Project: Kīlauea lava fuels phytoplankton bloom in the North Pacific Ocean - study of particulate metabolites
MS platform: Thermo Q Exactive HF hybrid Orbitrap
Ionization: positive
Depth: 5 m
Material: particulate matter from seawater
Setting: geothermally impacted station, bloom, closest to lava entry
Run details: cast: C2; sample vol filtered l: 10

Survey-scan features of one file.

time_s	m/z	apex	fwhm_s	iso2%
98	328.2330	3.7e5	3	-
98	303.8838	1.9e5	148	-
98	141.9834	8.0e4	2	-
98	216.0491	5.0e4	2	-
98	214.0638	4.2e4	10	-
98	321.1311	4.8e4	2	-
99	185.1034	4.8e4	3	-
99	125.0711	6.9e4	4	-
99	172.9953	4.3e4	4	-
99	207.0853	4.3e4	2	-
100	94.5461	1.9e5	9	-
100	237.1234	8.3e4	4	-
100	141.9835	8.0e4	2	-
100	319.1364	1.0e5	3	-
100	172.9961	4.4e4	4	-
101	314.1809	1.6e5	3	-
101	98.0140	4.7e4	44	-
101	294.1447	4.1e4	3	-
101	110.5220	1.8e5	15	-
101	204.9668	8.2e4	156	-
101	200.9912	5.3e4	5	-
101	297.1545	6.2e4	3	-
102	216.0955	1.3e5	77	-
102	302.1962	1.3e5	3	-
102	213.1097	7.7e4	4	-
102	180.5745	5.0e4	4	-
102	208.5750	4.3e4	22	-
102	195.1017	4.2e4	140	-
102	111.5220	4.5e4	3	-
103	99.0141	8.7e4	18	-
103	128.0707	8.1e4	6	-
103	196.1159	7.2e4	3	-
103	222.6089	5.5e4	19	-
103	180.5742	4.5e4	4	-
103	141.9835	9.2e4	4	-
103	186.9809	7.0e4	126	-
103	195.1098	4.9e4	3	-
103	197.1222	6.7e4	3	-
103	174.0761	4.0e4	3	-
104	184.9856	1.7e5	139	-
